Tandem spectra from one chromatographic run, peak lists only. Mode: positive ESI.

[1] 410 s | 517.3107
M/Z       Rel. Int.
175.1187  6.7
181.1212  7.9
189.0298  7.3
193.1191  9.6
211.1327  100.0
212.1381  11.9
213.1523  4.5
229.1406  64.8
230.1443  11.0
271.1254  5.9
285.1005  6.4
289.1262  8.4
293.1759  5.0
321.1705  20.8
339.1780  9.0
388.1883  5.1
397.1657  7.6
422.2469  5.8
480.2445  5.5
515.2545  4.6

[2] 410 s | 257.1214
M/Z       Rel. Int.
177.1142  97.1
189.9798  39.5
203.0161  56.7
207.0811  100.0
218.9915  75.0
219.0091  100.0
221.0306  76.9
226.0597  51.0
237.0102  57.7
239.0080  73.1
241.0567  62.5
241.0724  90.4
244.0344  26.9

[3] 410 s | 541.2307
M/Z       Rel. Int.
183.1169  1.0
203.0178  1.2
256.1299  1.0
267.0885  5.2
270.1215  0.9
271.1066  1.1
285.0988  7.2
286.1036  1.0
286.1300  1.0
303.1205  4.7
313.0970  1.0
321.2041  1.3
331.1052  1.8
367.1678  3.0
369.1808  1.0
385.1923  2.9
386.1929  2.0
403.1941  1.8
413.1469  8.8
414.1487  3.0
415.1570  3.0
416.1483  0.9
431.1791  1.3
477.2160  1.5
479.2589  4.5
480.2613  3.7
481.2679  1.3
495.2285  15.6
496.2265  6.8
497.2454  1.9
498.0307  1.1
499.2403  1.0
513.2321  1.1
514.2443  1.0
539.1815  1.2
541.2311  100.0

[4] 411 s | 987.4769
M/Z       Rel. Int.
479.2663  4.1
531.2023  100.0
532.2089  27.6
533.2036  32.3
534.2040  6.2

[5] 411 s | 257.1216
M/Z       Rel. Int.
215.0381  72.0
218.9944  59.5
239.0161  100.0
255.2052  78.4

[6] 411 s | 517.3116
M/Z       Rel. Int.
189.0377  11.7
211.1344  100.0
212.1322  8.3
229.1413  33.7
247.1204  6.4
247.1534  13.6
255.0800  8.3
257.1217  11.3
287.1301  21.4
293.1766  7.6
302.0713  7.9
311.2230  9.6
321.1624  10.9
322.1743  8.2
329.2390  11.7
351.1178  7.0
355.2452  11.7
397.1755  4.9
408.2249  6.4
421.2555  10.5
437.3226  8.3
439.2816  11.7
459.1884  6.2
470.4065  4.7
477.4863  4.2
479.2486  42.3
480.2381  9.5
480.3111  12.8
481.2570  10.2
482.2534  9.5
486.3377  5.4
515.2183  37.0

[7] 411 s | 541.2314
M/Z       Rel. Int.
207.0693  2.3
211.1222  2.0
227.1967  1.9
248.1106  3.1
255.0655  2.0
267.0883  8.0
283.0592  2.1
285.0965  7.8
291.1884  2.4
297.2242  2.1
303.1099  10.3
305.1244  1.7
319.1881  1.7
321.1219  2.7
324.2119  2.4
363.1958  1.9
367.1910  2.0
385.1893  4.3
395.1398  1.9
403.2028  3.0
413.1443  6.8
413.1927  2.0
414.1481  7.0
467.1440  2.1
477.2128  3.8
479.2630  11.6
480.2640  7.4
481.2635  2.4
489.2934  1.7
495.2235  28.4
496.2198  10.0
497.1636  1.7
503.2549  2.3
509.0613  1.8
539.2842  1.7
541.2303  100.0

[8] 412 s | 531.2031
M/Z       Rel. Int.
189.1303  6.1
207.1440  3.7
267.0908  16.1
269.1734  6.4
285.0997  26.9
303.1106  17.0
318.0794  3.9
351.2548  7.2
362.1654  5.6
367.1709  4.2
368.1888  3.6
370.1703  4.1
370.2472  6.9
413.1484  27.5
414.1559  11.5
451.3341  24.8
452.3366  5.2
477.2155  5.7
495.2271  85.9
495.3623  3.6
496.2301  29.8
497.2325  7.3
531.2025  100.0

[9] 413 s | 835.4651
M/Z       Rel. Int.
230.1214  22.7
247.0822  19.5
299.1986  18.5
319.1632  31.2
344.0655  20.2
352.1961  17.6
390.1748  21.7
391.8623  17.1
459.2799  20.7
479.2630  85.9
480.2644  31.2
485.2230  16.8
521.2300  18.5
523.2904  27.8
531.2000  23.9
532.2062  16.8
542.2249  17.3
575.4990  41.4
614.3430  28.3
614.8483  27.6
626.4572  16.8
629.4205  20.5
679.3828  19.3
715.4248  24.4
737.7308  25.1
738.2467  19.7
754.4707  18.3
775.4487  17.1
795.4407  27.8
812.9559  19.7
814.1288  47.8
818.9581  17.3
829.1339  19.0
829.4455  22.7
832.5942  17.3
835.4590  100.0

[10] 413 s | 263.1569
M/Z       Rel. Int.
185.1068  16.1
207.0937  100.0
208.0908  25.9
225.0166  12.2
243.2128  10.0
261.1381  9.3
263.1559  66.1

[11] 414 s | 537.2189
M/Z       Rel. Int.
167.8585  4.2
185.0181  5.7
201.0975  7.5
207.0638  5.0
261.1089  4.0
271.0985  6.0
287.0081  5.2
309.0336  7.2
331.1432  6.2
376.8528  4.5
381.2204  5.2
386.0683  5.1
405.3202  4.6
410.9523  7.9
413.1478  8.9
419.3831  4.9
446.3193  6.5
452.3308  4.8
479.2594  100.0
480.1104  6.8
480.2662  22.3
481.2715  7.1
499.2104  5.4
523.1772  7.4
531.2130  5.2
534.2014  4.3
534.4257  5.7
535.2395  4.6

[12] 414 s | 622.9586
M/Z       Rel. Int.
221.8806  10.0
280.0719  9.9
285.1030  8.0
300.0542  11.2
307.2553  6.9
312.1239  11.4
320.2519  6.3
321.1822  33.0
322.2681  15.3
322.9724  100.0
323.9822  20.7
324.1696  11.5
324.9802  20.7
333.1714  7.8
349.9460  7.6
360.0848  6.3
368.2032  9.9
397.2079  9.7
401.8115  8.2
424.2541  9.9
425.0262  13.5
437.4433  6.2
448.1698  9.7
455.2982  6.8
462.1130  10.6
462.1853  6.7
466.0289  12.2
513.2257  6.4
525.2764  6.5
535.2589  8.0
550.1929  10.0
576.4390  8.7
581.2888  7.0
587.2921  8.1
590.4052  9.1
621.4447  9.1

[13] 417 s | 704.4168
M/Z       Rel. Int.
189.0960  2.6
239.0928  2.4
300.2894  2.8
317.0726  2.5
319.2552  3.0
337.2118  3.1
337.2397  3.4
338.1086  2.6
346.0783  2.6
353.1652  2.4
353.2668  2.3
355.1350  2.6
387.0191  2.8
389.2548  3.2
403.1696  2.8
405.7582  2.7
411.1013  2.5
439.2849  2.9
440.0072  2.9
454.2288  2.3
458.2036  2.4
458.3157  2.6
468.2517  2.4
479.2545  2.3
490.9392  5.3
530.2108  2.3
556.6893  3.6
562.4916  2.5
573.1566  2.5
591.3353  19.6
592.3281  4.8
593.3281  2.3
660.3867  5.6
668.9742  2.3
686.4070  4.6
704.4196  100.0

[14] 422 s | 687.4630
M/Z       Rel. Int.
211.1114  17.5
222.0926  25.3
231.1644  21.9
255.2289  33.8
256.1250  35.2
266.2176  31.0
284.2177  36.3
301.1392  27.6
318.2000  29.6
339.1666  18.1
353.2432  27.1
357.1628  16.8
359.1610  16.6
393.2402  15.0
397.3108  19.3
404.2501  56.1
405.2371  35.6
408.2447  15.0
409.1807  19.8
413.2753  15.9
422.2643  100.0
423.2636  23.9
430.0966  18.8
434.1558  18.1
435.1664  17.0
439.3166  16.3
440.2744  77.7
441.2805  17.7
457.3013  30.4
503.3369  15.4
511.3525  15.2
524.3576  17.5
593.7154  18.8
596.8688  22.1
652.4290  22.8
670.4340  15.4

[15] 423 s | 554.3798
M/Z       Rel. Int.
192.1451  10.3
195.0845  7.0
201.1170  9.5
224.0588  10.6
254.0724  10.4
255.2263  8.5
261.0335  11.3
290.7953  6.0
291.1368  12.1
297.1964  8.8
301.1387  100.0
302.1390  15.2
303.1435  10.2
313.1545  14.6
319.0845  6.5
331.1697  5.2
344.1811  6.5
355.1990  12.8
366.9457  8.0
373.0446  12.2
376.3342  11.7
388.0100  9.5
391.0978  6.5
400.2387  14.0
428.2028  7.7
433.2856  13.3
458.3137  5.5
460.1078  7.7
467.8862  7.0
469.1272  10.6
479.1705  9.1
493.2536  7.0
493.4107  5.9
513.1315  7.7
521.2274  7.8
522.2444  11.3

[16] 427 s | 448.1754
M/Z       Rel. Int.
167.9880  4.0
198.0815  5.9
248.1987  4.8
256.1553  4.7
265.1440  4.5
340.2459  5.1
353.1827  4.0
364.1215  4.5
404.1845  100.0
405.1925  12.5
445.2896  5.0

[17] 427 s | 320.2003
M/Z       Rel. Int.
163.0475  9.9
167.9982  12.5
171.0643  100.0
180.0690  41.8
189.0903  21.4
194.0338  7.0
197.0882  12.2
209.0978  11.8
218.1213  13.3
225.0892  10.5
225.1252  29.6
226.2516  13.1
239.0336  9.8
247.1206  8.5
271.0691  10.7
274.2523  10.1
288.1474  15.6
295.1016  12.9
298.0873  12.3
318.3188  24.9
320.2048  9.2

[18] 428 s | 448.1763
M/Z       Rel. Int.
232.0412  7.0
404.1858  100.0
405.1881  17.9
406.1749  5.1
448.1715  29.2

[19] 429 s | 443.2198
M/Z       Rel. Int.
184.0444  21.0
201.1742  9.2
210.0562  57.7
211.0692  19.4
222.2233  14.4
225.1174  8.9
227.0452  7.8
228.0662  43.8
246.0152  9.8
254.0124  12.4
254.1737  26.9
257.0585  14.8
265.1956  9.6
268.1205  7.2
268.1830  10.6
270.1785  11.8
272.0220  8.5
272.0592  100.0
273.0641  21.4
297.0175  8.0
298.1063  13.8
312.1238  12.4
317.0766  10.0
331.1299  61.7
332.1315  8.5
334.0190  8.6
344.8000  8.2
347.2130  9.3
359.0670  7.3
382.2045  85.0
383.2043  31.9
387.0843  10.5
409.1459  12.5
427.3470  8.1
437.0481  12.0
441.3546  13.3

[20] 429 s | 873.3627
M/Z       Rel. Int.
404.1849  16.3
448.1753  100.0
449.1783  23.3
450.1734  5.5

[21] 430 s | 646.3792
M/Z       Rel. Int.
173.0800  27.2
193.1194  7.2
211.1335  20.3
212.1379  5.3
229.1446  12.7
255.1581  44.9
256.1680  5.4
262.1237  6.2
269.2387  6.6
273.1696  6.5
292.2319  5.5
306.0953  5.3
311.2202  7.0
321.1783  9.5
329.2801  6.5
363.1281  9.6
379.2016  5.3
383.2043  6.0
389.1047  6.0
395.1145  5.5
401.2150  96.8
402.2203  30.2
403.2353  6.2
404.2238  6.8
404.2487  6.8
448.1747  19.2
483.2912  15.1
500.1136  6.0
511.2541  5.5
536.4310  5.7
586.1003  6.5
611.1916  7.2
626.1674  7.0
629.3474  100.0
630.3521  29.2
631.3457  14.6

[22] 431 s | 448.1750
M/Z       Rel. Int.
232.0398  5.4
362.0694  3.2
404.1852  56.8
405.1898  15.3
406.1883  3.3
448.1767  100.0

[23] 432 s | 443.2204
M/Z       Rel. Int.
173.0272  4.5
184.0417  35.3
184.0754  4.7
185.0471  4.4
198.0659  12.4
200.0485  4.1
210.0602  41.0
211.0564  4.8
228.0716  37.9
229.0737  7.1
230.0645  4.3
247.2088  4.7
271.0970  4.9
272.0590  100.0
273.0550  5.1
273.0816  4.2
274.0523  7.5
298.1143  5.5
357.1755  4.5
382.2036  65.8
383.2024  25.7
393.1867  4.1
407.2032  5.0
430.2375  4.4

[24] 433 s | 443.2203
M/Z       Rel. Int.
173.0305  4.2
184.0419  13.9
198.0584  17.3
202.1090  4.2
210.0582  58.3
228.0695  51.8
229.0685  4.7
254.1734  13.4
255.1789  6.6
256.0629  6.9
265.1616  7.5
272.0595  100.0
273.0624  19.8
290.0727  5.7
382.2019  54.6
383.2095  11.0
393.1929  8.3

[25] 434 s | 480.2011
M/Z       Rel. Int.
184.0445  15.5
185.1470  5.8
193.0482  5.1
195.1429  6.1
198.0573  7.5
210.0571  16.9
212.0537  7.3
213.0771  7.7
228.0690  17.5
230.0613  8.9
242.1445  6.6
255.2131  5.5
276.2088  6.3
277.1756  5.3
289.1013  4.6
298.1026  5.7
313.1819  9.8
326.0724  5.6
331.1975  8.2
339.1669  10.7
340.1612  7.3
357.1748  22.3
375.1800  22.4
376.1783  13.2
380.1966  5.6
381.2286  7.2
381.3079  6.2
382.2087  36.1
383.2032  7.9
404.1889  100.0
404.2660  5.4
405.1884  34.1
406.1988  12.4
407.1844  6.5
417.1583  5.1
480.1987  25.0

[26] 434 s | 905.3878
M/Z       Rel. Int.
382.2023  9.6
404.1854  69.9
405.1867  16.3
406.1832  4.2
448.1740  52.7
449.1795  15.2
480.2006  100.0
481.2027  18.7
482.2018  8.8

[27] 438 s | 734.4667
M/Z       Rel. Int.
193.0784  9.1
193.1210  5.6
211.1322  100.0
229.1438  72.0
243.1538  8.3
254.0845  5.7
261.1703  10.1
293.1713  5.9
311.2200  4.8
312.2221  8.0
321.1746  7.0
322.1841  4.9
327.2192  7.2
329.2337  7.6
339.1795  20.5
340.1919  8.8
353.1914  8.3
357.1967  13.7
371.2063  7.7
378.6964  11.2
389.2127  9.7
403.2455  8.5
404.1891  8.8
421.2639  13.4
423.1602  5.3
439.2697  31.8
440.2733  13.8
441.2745  4.8
448.1755  33.4
449.1840  14.1
457.2775  36.4
458.2824  10.2
466.1369  5.4
471.2985  5.9
718.4411  5.4
731.4092  9.6

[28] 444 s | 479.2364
M/Z       Rel. Int.
175.1511  7.5
189.0773  5.5
191.1040  8.1
227.1438  7.8
235.1611  5.7
237.0488  11.4
240.1518  11.1
251.0423  4.9
253.9437  6.0
263.1254  100.0
272.1653  6.9
277.0557  15.3
310.1250  36.3
311.3126  7.4
330.0764  4.6
345.0914  8.1
350.1298  5.4
355.2144  10.5
362.0564  6.7
363.1381  5.9
370.2271  8.4
372.3591  6.9
373.3197  5.8
385.0847  7.7
385.2357  23.1
386.2374  21.8
387.2298  6.8
391.2466  7.9
404.1877  4.9
409.1596  6.6
422.2129  5.7
427.2162  6.2
431.1028  5.5
432.2343  39.2
432.2770  5.7
476.2857  4.7

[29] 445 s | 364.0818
M/Z       Rel. Int.
166.9846  12.7
167.9893  15.9
168.0386  5.9
169.1062  6.3
179.0817  5.6
181.0623  7.5
182.0690  7.7
183.0772  10.6
197.0950  18.5
199.0747  7.6
214.1089  9.0
218.1887  26.0
223.1122  9.9
225.9711  7.6
229.0968  6.4
234.1788  6.2
236.2005  76.6
237.2026  17.6
240.0556  8.2
247.1105  8.8
252.0489  5.8
254.8690  9.0
260.0185  99.5
261.0218  18.9
283.2624  37.9
284.2711  6.0
284.2923  13.0
286.0367  100.0
287.0385  21.2
288.0382  7.7
325.2037  7.3
340.3300  12.4
341.1197  8.9
359.1415  8.9
362.3819  7.3
364.0797  90.6

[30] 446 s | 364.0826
M/Z       Rel. Int.
173.1381  11.7
182.0722  15.3
191.1451  11.0
197.0992  11.2
199.0699  11.6
218.1879  27.5
218.8707  6.2
230.0966  11.5
235.1896  9.9
236.2007  100.0
236.7294  4.3
237.1994  23.4
243.1370  13.0
244.0379  9.6
260.0210  21.5
280.9855  5.4
283.2603  26.8
286.0282  26.2
295.1626  9.9
301.1851  6.2
329.1885  9.9
333.0508  11.0
335.2266  9.2
340.3185  29.8
341.1166  9.3
341.3281  15.3
342.1326  9.6
345.1962  7.3
359.1410  5.9
360.1429  9.7
362.3423  22.4

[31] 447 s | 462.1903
M/Z       Rel. Int.
177.0882  8.2
191.1273  8.9
196.1302  8.4
199.0634  4.9
207.1468  4.2
210.2268  9.0
232.0444  5.2
274.0622  5.5
277.2482  7.9
280.9225  8.0
290.1382  12.7
299.2171  4.2
306.1810  6.8
312.1675  10.6
325.1417  5.4
330.0150  6.9
333.1901  6.0
339.1311  6.8
340.1071  10.4
342.1593  6.2
347.2532  10.2
359.1874  7.2
360.1238  8.7
363.1515  7.2
383.1169  6.9
399.1223  5.2
409.1793  8.7
418.1995  43.1
419.1993  7.6
455.0595  9.7
462.1887  100.0

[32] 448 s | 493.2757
M/Z       Rel. Int.
167.9944  9.1
175.0770  4.8
229.0666  4.6
233.0693  6.2
237.0795  4.8
239.1442  6.1
241.0408  5.0
265.1467  5.7
266.0361  4.1
269.0199  4.8
301.1217  5.2
307.1094  8.1
317.0721  9.3
318.8561  4.5
327.1750  6.5
333.2010  6.5
339.1264  5.2
347.1660  4.0
385.4541  3.8
396.9973  4.1
399.1420  4.9
403.8453  8.3
408.0116  3.3
413.3318  10.6
414.3347  5.3
415.2068  6.8
418.2083  6.1
427.2924  4.4
433.1967  7.7
463.2658  4.5
474.4070  3.8
484.0718  3.0
486.3915  4.3
493.2726  100.0

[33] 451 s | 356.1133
M/Z       Rel. Int.
171.1154  11.6
175.1132  16.3
183.1252  17.3
189.1266  43.2
191.1402  22.2
193.0727  8.3
200.1301  16.3
208.0919  11.4
222.9140  11.3
236.0713  6.3
241.9610  8.1
243.1048  12.7
245.0684  6.0
249.1629  9.0
251.0202  14.9
254.0661  16.5
266.0587  12.4
267.0747  27.3
270.1299  14.0
280.9755  14.9
285.1031  10.6
287.1384  33.6
287.9911  6.5
288.1470  10.0
288.3265  4.8
296.3091  13.6
300.0536  100.0
301.0527  34.1
301.1715  14.6
321.2012  9.8
329.1938  7.6
338.3200  14.0
341.2376  5.1
356.1093  82.1

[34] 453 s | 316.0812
M/Z       Rel. Int.
166.9914  5.5
181.0595  8.1
197.1372  10.6
199.1092  7.7
223.1111  15.4
233.0184  22.7
234.0138  9.0
235.0185  9.2
237.1673  11.5
251.2336  5.3
260.0183  100.0
261.0198  8.7
262.0326  5.3
262.0535  9.0
281.0740  6.3
282.1181  6.3
297.1781  9.1
314.2032  6.8

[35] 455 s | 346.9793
M/Z       Rel. Int.
179.9917  100.0
180.0207  11.8
180.1329  9.7
180.9967  15.3
181.9865  12.7
263.1084  7.2
287.1548  6.7
313.1976  6.9
345.3368  6.0

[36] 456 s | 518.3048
M/Z       Rel. Int.
172.9207  7.1
188.1455  39.5
189.1481  6.7
209.0916  6.4
210.8073  7.7
214.1658  7.0
228.0969  8.7
235.1113  7.1
251.0772  8.0
273.1861  7.4
285.1852  9.3
287.1401  7.1
287.1720  6.5
288.1592  5.2
308.1961  7.7
310.1825  79.9
311.1871  11.5
314.1562  8.8
322.1359  6.3
336.1951  33.9
337.1992  6.2
347.1662  8.0
358.1762  6.8
370.1535  6.5
391.2061  12.5
398.2429  9.5
404.1914  6.8
414.2394  100.0
415.2445  45.6
416.2454  11.1
429.2931  8.3
441.7893  7.7
473.3636  5.9
475.3382  5.5
481.2416  5.6
516.3745  7.8

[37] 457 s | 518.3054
M/Z       Rel. Int.
188.1438  25.8
189.1453  15.4
209.0506  4.9
214.9592  4.1
219.1777  5.3
228.1002  4.7
255.1220  5.3
285.2021  4.4
287.1408  14.6
301.1559  6.3
309.2038  8.4
310.1812  53.3
311.1758  5.1
315.1563  5.6
327.0543  4.5
329.1525  4.6
336.1937  19.8
345.9142  4.2
353.1921  4.1
392.2106  5.1
413.2528  7.5
414.2448  100.0
414.3283  7.6
415.2474  23.0
416.2515  5.4
417.1427  5.5

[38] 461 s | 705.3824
M/Z       Rel. Int.
211.1709  0.7
212.1322  0.7
223.1133  1.0
249.2038  0.9
279.1091  0.7
284.9680  0.8
289.1710  1.2
291.1707  0.8
299.1893  0.9
304.1681  0.9
309.2778  1.1
329.1696  0.8
330.1859  0.8
338.2777  1.2
346.2580  0.7
348.1625  1.0
359.1082  0.8
382.0249  0.7
398.3050  1.2
399.3048  1.8
432.2899  0.7
444.2817  1.1
472.2348  0.7
497.3122  0.8
498.2631  0.7
501.1530  0.8
560.3011  1.0
561.4868  3.1
562.4875  1.6
563.4846  1.4
593.2932  1.0
598.2808  1.2
625.3222  3.9
626.3315  0.7
667.3289  1.2
705.3797  100.0

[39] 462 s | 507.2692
M/Z       Rel. Int.
173.0966  2.4
202.0377  1.9
223.1189  2.0
225.0669  2.2
231.0100  3.7
232.9895  2.6
247.1118  2.4
249.1125  10.9
250.1159  3.0
251.1348  2.9
253.0756  1.9
260.0092  7.4
294.2517  2.0
297.1778  1.8
300.1389  2.0
319.0862  2.4
336.2960  2.6
341.1825  1.5
394.2414  2.4
403.1197  2.0
403.1961  2.4
407.9972  3.1
410.2626  2.2
425.9860  10.5
426.9816  4.7
439.2643  3.0
447.1541  1.8
448.3110  2.0
457.1743  3.3
465.3448  2.7
473.1881  2.2
487.2825  2.1
489.3193  2.8
492.2492  1.7
505.3307  2.5
507.2741  100.0

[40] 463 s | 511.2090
M/Z       Rel. Int.
175.1184  7.1
188.1022  1.6
191.1404  3.9
232.0123  2.5
241.0458  3.8
248.1775  4.7
260.0190  2.6
272.2302  2.6
277.0580  3.3
306.1307  2.9
311.2040  3.9
331.2123  3.4
339.8263  3.6
351.1682  6.9
353.3174  3.1
375.2279  3.8
391.1574  3.1
392.1499  6.9
426.9893  10.0
433.2049  5.0
457.0904  4.2
466.3412  3.2
478.3334  1.9
495.3385  2.5
498.8517  2.1
508.2787  13.0
508.4265  4.1
509.2103  4.0
509.2845  3.0
509.3610  3.1
511.2103  100.0

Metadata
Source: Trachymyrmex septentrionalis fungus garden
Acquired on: maXis
Sample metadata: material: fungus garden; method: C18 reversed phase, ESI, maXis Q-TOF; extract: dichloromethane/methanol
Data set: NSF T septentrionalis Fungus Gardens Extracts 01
